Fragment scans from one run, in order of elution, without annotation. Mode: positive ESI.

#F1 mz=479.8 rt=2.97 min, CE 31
strong (>30%): 426.8 346.3
medium (5-30%): 469.2 458.8 454.5 416.2 337.5 268.1 244.9
weak (<5%): 338.3

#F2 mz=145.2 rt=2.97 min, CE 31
strong (>30%): 127.1 85.1
medium (5-30%): 86.1
weak (<5%): 103.2 99.1

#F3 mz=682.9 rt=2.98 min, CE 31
strong (>30%): 616.9 612.6 568.6 263.1 235.2
medium (5-30%): 673.1 660.3 611.3 606.2 605.4

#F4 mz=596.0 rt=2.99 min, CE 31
strong (>30%): 587.0 582.7 564.2 563.6 534.8
medium (5-30%): 530.4 488.6 416.1 245.1 217.1

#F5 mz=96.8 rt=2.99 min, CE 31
strong (>30%): 69.2 55.1
medium (5-30%): 96.9 81.2 79.0 68.0 67.3

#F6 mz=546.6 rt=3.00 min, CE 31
strong (>30%): 512.8 504.1 495.7 458.8 448.8 440.1 434.9 426.7 263.1 235.2

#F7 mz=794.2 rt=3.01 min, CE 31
strong (>30%): 782.4 748.5 712.8
medium (5-30%): 776.7 756.0 749.7 706.8 691.2 674.2 563.1

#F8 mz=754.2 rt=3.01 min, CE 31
strong (>30%): 708.1 704.3 670.1 559.3
medium (5-30%): 745.1 699.6 596.1 577.3 560.4 478.1

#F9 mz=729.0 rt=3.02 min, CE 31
strong (>30%): 708.1 675.8 559.4 377.2
medium (5-30%): 715.9 670.4 669.7 476.1 448.1 431.2

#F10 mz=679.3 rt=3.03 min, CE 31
strong (>30%): 668.5 613.7 609.1 606.6 600.8 564.6 563.8 558.0 263.1 235.2

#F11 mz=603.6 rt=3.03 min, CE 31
strong (>30%): 559.3
medium (5-30%): 592.3 590.7 589.9 588.0 577.1 560.3 532.3 531.4 488.5

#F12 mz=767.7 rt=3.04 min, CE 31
strong (>30%): 756.8 756.2 755.4 752.1 736.4 681.5 674.2 645.1 644.5 570.5

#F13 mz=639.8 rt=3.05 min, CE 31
strong (>30%): 627.8 614.8 595.5 570.9 570.3 562.1 559.5 521.0 511.6 484.0

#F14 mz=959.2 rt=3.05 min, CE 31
strong (>30%): 942.4 920.3 664.0
medium (5-30%): 943.6 924.7 888.8 877.7 836.5 681.8 644.9

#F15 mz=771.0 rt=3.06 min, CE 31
strong (>30%): 726.5 693.2
medium (5-30%): 725.8 724.3 720.7 717.7 716.9 699.1 694.0 608.4

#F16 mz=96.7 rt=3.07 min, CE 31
strong (>30%): 79.1 69.1 55.1
medium (5-30%): 77.8 67.1
weak (<5%): 67.9

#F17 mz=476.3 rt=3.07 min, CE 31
strong (>30%): 459.2

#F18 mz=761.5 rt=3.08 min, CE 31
strong (>30%): 717.4 711.3 679.3 568.7
medium (5-30%): 748.6 712.3 706.8 605.4 559.2 478.2

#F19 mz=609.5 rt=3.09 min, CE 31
strong (>30%): 599.1 568.7
medium (5-30%): 599.9 595.3 577.1 570.6 560.2 559.2 538.3 495.6

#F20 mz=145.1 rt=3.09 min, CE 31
strong (>30%): 127.1 85.1
medium (5-30%): 103.1 86.2
weak (<5%): 99.1

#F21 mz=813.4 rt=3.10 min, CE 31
strong (>30%): 791.1 726.4 693.3
medium (5-30%): 791.8 788.5 779.5 778.5 766.4 717.1 694.0

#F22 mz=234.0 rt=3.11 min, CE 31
strong (>30%): 217.1

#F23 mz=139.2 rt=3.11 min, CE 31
strong (>30%): 139.1 121.2 111.2
medium (5-30%): 120.6 110.2 107.1 95.1 93.1 83.1
weak (<5%): 112.1

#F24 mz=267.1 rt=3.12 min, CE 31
strong (>30%): 225.0
medium (5-30%): 250.1 249.1 208.1 207.1
weak (<5%): 226.1

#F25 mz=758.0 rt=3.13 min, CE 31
strong (>30%): 713.1 712.5 707.8 674.8 564.0
medium (5-30%): 703.3 601.0 577.4 559.2 478.3

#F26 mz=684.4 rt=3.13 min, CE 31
strong (>30%): 644.8
medium (5-30%): 674.2 669.9 656.6 652.2 511.4 484.0
weak (<5%): 625.4 607.1 606.1

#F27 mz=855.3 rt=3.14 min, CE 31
strong (>30%): 836.6 794.0 793.3 755.6 706.2 681.6 644.8
medium (5-30%): 830.6 707.3 607.3

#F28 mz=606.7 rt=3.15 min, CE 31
strong (>30%): 595.9 594.8 591.7 577.1 564.2 563.6 559.1
medium (5-30%): 578.2 534.7 532.3

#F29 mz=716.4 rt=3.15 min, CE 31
strong (>30%): 670.0 663.6 634.9 610.2 605.8 570.5 561.7 559.3 521.0
medium (5-30%): 702.0

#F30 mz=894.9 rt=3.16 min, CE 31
strong (>30%): 838.8 838.0
medium (5-30%): 878.3 877.5 860.4 856.3 829.1 813.5 785.0 521.0

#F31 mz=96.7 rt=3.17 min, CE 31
strong (>30%): 79.1 69.2 68.3 55.1
medium (5-30%): 81.1 80.2 67.0
weak (<5%): 97.0

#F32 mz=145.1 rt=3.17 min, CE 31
strong (>30%): 127.0 85.1
medium (5-30%): 103.1 86.1
weak (<5%): 99.2 89.2

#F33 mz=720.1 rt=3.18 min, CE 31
strong (>30%): 705.4 670.1 662.3 559.2 513.6
medium (5-30%): 648.2 624.4 577.3 560.2 478.2

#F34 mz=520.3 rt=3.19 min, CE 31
strong (>30%): 503.2

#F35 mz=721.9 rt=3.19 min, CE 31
strong (>30%): 711.4 680.0 679.3 663.5 617.2 605.9 570.5 568.7 561.8 521.0

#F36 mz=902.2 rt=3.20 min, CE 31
strong (>30%): 852.3
medium (5-30%): 878.7 877.5 867.7 853.3 843.7 813.5 763.4 754.4 605.3

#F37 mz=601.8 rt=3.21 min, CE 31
strong (>30%): 570.6 568.7
medium (5-30%): 577.3 576.5 565.7 562.5 561.7 542.8 538.2 520.9

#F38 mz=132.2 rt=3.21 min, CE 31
strong (>30%): 86.1

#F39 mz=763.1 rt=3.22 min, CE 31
strong (>30%): 724.1 691.0
medium (5-30%): 723.4 714.6
weak (<5%): 747.6 718.1 686.7 685.9 681.7 599.4

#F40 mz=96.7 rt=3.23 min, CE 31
strong (>30%): 69.1
medium (5-30%): 79.1 68.3 67.2 55.2

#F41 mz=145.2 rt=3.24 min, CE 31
strong (>30%): 127.1 85.1
medium (5-30%): 86.1
weak (<5%): 103.1 99.1 89.1

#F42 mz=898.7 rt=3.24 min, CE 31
strong (>30%): 845.8 845.0
medium (5-30%): 878.5 877.6 864.3 859.5 836.3 817.9 812.1 763.4

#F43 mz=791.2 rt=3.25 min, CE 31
strong (>30%): 778.3 777.5 751.2 728.8 724.3 708.3 707.4 670.1 596.3 559.3

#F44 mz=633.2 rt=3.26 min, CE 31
strong (>30%): 610.1 605.9 602.0 596.6 588.1 559.3
medium (5-30%): 608.2 607.1 592.3 531.4

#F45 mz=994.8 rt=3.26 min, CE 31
strong (>30%): 866.6
medium (5-30%): 950.8 928.3 927.7 890.2 865.9 860.8 385.2
weak (<5%): 884.1 822.4

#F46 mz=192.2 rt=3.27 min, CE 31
strong (>30%): 192.1 150.0 137.0 123.0
medium (5-30%): 165.1 163.1 151.1 147.1 146.1 133.2

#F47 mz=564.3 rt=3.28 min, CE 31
strong (>30%): 547.3
weak (<5%): 503.3

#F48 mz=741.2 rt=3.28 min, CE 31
strong (>30%): 682.5 677.3 673.7 669.1 668.5 632.7
medium (5-30%): 687.4 660.6 623.9 515.3

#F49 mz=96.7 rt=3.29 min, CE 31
strong (>30%): 79.0 68.9 55.2
medium (5-30%): 66.9
weak (<5%): 75.1

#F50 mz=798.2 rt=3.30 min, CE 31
strong (>30%): 784.7 760.3 754.4 736.2 717.4 706.2 679.2 607.2 605.7 568.7

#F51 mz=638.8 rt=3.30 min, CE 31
strong (>30%): 625.2 617.2 612.9 611.4 605.7 595.2 568.7 538.4
medium (5-30%): 628.1 599.4

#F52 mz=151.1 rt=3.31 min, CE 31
strong (>30%): 123.1
medium (5-30%): 124.2
weak (<5%): 122.1

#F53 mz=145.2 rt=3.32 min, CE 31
strong (>30%): 127.0 85.1
medium (5-30%): 86.1
weak (<5%): 103.2 99.0

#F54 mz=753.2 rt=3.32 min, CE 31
strong (>30%): 687.4 678.5 631.0 622.4 621.8 613.0
medium (5-30%): 674.1 673.3 664.5 580.5

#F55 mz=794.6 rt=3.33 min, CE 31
strong (>30%): 755.8 749.7 732.3 712.6 707.4 706.4 674.6 607.4 600.8 564.0

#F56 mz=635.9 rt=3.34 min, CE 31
strong (>30%): 625.3 613.9 613.2 609.3 607.2 606.5 600.8 591.7 563.8
medium (5-30%): 608.2

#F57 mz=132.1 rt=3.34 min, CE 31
strong (>30%): 86.1
weak (<5%): 113.1

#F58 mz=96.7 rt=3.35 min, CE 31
strong (>30%): 79.1 69.1 55.0
weak (<5%): 53.2

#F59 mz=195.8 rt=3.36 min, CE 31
strong (>30%): 163.9
medium (5-30%): 178.1 177.1
weak (<5%): 179.0 154.1 151.1 138.2 137.2 133.1 89.1

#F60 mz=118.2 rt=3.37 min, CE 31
strong (>30%): 72.1
weak (<5%): 100.1

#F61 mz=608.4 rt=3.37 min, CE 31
strong (>30%): 591.2
weak (<5%): 547.3 503.3 397.2

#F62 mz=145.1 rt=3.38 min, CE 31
strong (>30%): 127.0 85.1
medium (5-30%): 103.1 86.1
weak (<5%): 99.1

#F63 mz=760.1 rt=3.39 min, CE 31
strong (>30%): 742.7 701.6 649.0 594.5 593.9 583.3 387.2
medium (5-30%): 742.0 584.4 330.3

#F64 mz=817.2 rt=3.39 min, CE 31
strong (>30%): 800.5 799.6 759.1 758.4 584.4 583.3 447.1 387.3 319.2
medium (5-30%): 696.4

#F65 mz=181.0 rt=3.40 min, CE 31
strong (>30%): 134.1 133.1
medium (5-30%): 163.1 162.1 152.1 149.0 138.1 135.1
weak (<5%): 164.1 153.2

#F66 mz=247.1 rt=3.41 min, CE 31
strong (>30%): 144.1
medium (5-30%): 229.1 203.1
weak (<5%): 186.1 185.1 161.2

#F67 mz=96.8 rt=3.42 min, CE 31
strong (>30%): 79.1 69.1 55.1
medium (5-30%): 79.9 68.0

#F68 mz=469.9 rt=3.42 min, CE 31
strong (>30%): 452.2 396.2
medium (5-30%): 460.0 454.9 451.3 441.5 424.5 423.3 409.1 397.2

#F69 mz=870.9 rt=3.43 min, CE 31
strong (>30%): 850.7 824.6 820.8 645.0 518.0
medium (5-30%): 846.6 839.8 783.4 684.9 665.6

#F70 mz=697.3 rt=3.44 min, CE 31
strong (>30%): 660.1
medium (5-30%): 685.1 670.5 666.6 665.9 665.2 636.4 595.2 518.0 513.2

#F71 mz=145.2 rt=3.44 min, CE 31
strong (>30%): 127.0 85.1
medium (5-30%): 86.1
weak (<5%): 103.1 99.1

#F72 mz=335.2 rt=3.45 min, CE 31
strong (>30%): 326.6 318.2

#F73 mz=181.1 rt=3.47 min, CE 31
strong (>30%): 135.1 134.1 133.1
weak (<5%): 162.0 161.0 136.1

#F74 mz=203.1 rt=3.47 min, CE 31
strong (>30%): 185.1 159.1
medium (5-30%): 186.3 160.0 156.1
weak (<5%): 170.5 165.9 162.0 144.0 141.1

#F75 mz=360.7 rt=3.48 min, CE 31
strong (>30%): 343.3 342.2 341.2 314.3 313.3 312.3 303.4 276.3 218.3
medium (5-30%): 301.3

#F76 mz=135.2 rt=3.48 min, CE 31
strong (>30%): 89.2
medium (5-30%): 135.2 107.2
weak (<5%): 73.2

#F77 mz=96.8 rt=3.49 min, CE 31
strong (>30%): 79.2 69.1 55.2
medium (5-30%): 97.1

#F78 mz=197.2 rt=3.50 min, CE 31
strong (>30%): 179.1 178.1 124.0
medium (5-30%): 180.1 169.1 165.2 164.1 163.2 154.0 135.2

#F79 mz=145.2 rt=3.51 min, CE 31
strong (>30%): 127.1 85.1
medium (5-30%): 103.1 86.1
weak (<5%): 99.1

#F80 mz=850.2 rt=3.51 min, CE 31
strong (>30%): 832.0 809.6 785.3 775.9 752.2
medium (5-30%): 837.5 833.9 784.6 779.3 723.6

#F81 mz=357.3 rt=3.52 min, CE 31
strong (>30%): 348.6 340.1

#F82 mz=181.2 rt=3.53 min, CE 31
strong (>30%): 134.1 133.2
medium (5-30%): 149.1 135.1
weak (<5%): 163.0 162.0 161.0 132.3

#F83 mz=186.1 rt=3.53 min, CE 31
strong (>30%): 169.1 168.2 167.1 110.1
medium (5-30%): 157.1 154.0 151.2 140.1 139.1 111.1

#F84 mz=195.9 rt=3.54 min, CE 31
strong (>30%): 164.0
medium (5-30%): 178.1 177.1 163.3 154.2
weak (<5%): 168.2 151.1 149.1 137.2 133.1

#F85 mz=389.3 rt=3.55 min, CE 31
strong (>30%): 372.3 371.3 325.2 313.2
medium (5-30%): 370.2 344.3 343.2 326.2 314.2 312.4

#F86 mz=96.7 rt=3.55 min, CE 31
strong (>30%): 79.1 69.2
medium (5-30%): 68.1 67.3 54.9

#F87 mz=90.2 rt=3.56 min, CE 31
strong (>30%): 72.0
medium (5-30%): 73.2 62.0
weak (<5%): 60.9

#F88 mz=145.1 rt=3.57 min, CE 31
strong (>30%): 127.1 85.1
medium (5-30%): 103.1 86.1
weak (<5%): 99.1

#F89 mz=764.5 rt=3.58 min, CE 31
strong (>30%): 717.9 708.7 685.0 645.2 608.4
medium (5-30%): 750.2 701.6 678.2 609.4 452.5

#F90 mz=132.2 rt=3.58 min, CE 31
strong (>30%): 86.1

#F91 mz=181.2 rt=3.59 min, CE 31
strong (>30%): 134.1 133.1
medium (5-30%): 149.0 135.1
weak (<5%): 163.1 162.1 160.9 136.2

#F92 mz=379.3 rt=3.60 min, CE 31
strong (>30%): 370.6 362.1
weak (<5%): 362.8

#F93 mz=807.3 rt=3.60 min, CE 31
strong (>30%): 783.2 779.4 778.4 708.7 685.1
medium (5-30%): 785.0 750.3 718.0 537.5 389.9

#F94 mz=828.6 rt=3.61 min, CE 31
strong (>30%): 812.4 803.1 781.4 753.3
medium (5-30%): 798.7 752.7 712.9 712.2 707.8 687.7

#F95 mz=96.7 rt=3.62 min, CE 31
strong (>30%): 79.2 69.2 55.0
medium (5-30%): 68.1

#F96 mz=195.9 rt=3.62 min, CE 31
strong (>30%): 163.9
medium (5-30%): 178.1 177.1 154.2
weak (<5%): 179.0 151.0 138.2 137.1 134.2 133.1

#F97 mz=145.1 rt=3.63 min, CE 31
strong (>30%): 127.1 85.1
medium (5-30%): 86.1
weak (<5%): 103.2 99.1

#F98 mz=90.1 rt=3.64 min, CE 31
strong (>30%): 72.1
medium (5-30%): 73.1 62.1 61.4
weak (<5%): 59.2 58.2 57.0

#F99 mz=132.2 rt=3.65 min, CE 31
strong (>30%): 86.1

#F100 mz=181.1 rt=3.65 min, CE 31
strong (>30%): 134.1 133.2
medium (5-30%): 149.0 135.1
weak (<5%): 163.0 162.0 132.3

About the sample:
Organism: Rattus norvegicus
MS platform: Thermo Q Exactive Orbitrap
Study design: Study of cerebral metabolite pools in rat brain after acute cocaine injection and after withdrawal following repeated cocaine, compared with controls.
Method: positive mode, reversed phase C18-PFP
Material: brain tissue
This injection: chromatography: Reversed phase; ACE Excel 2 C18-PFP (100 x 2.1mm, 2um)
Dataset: Cocaine administration and withdrawal
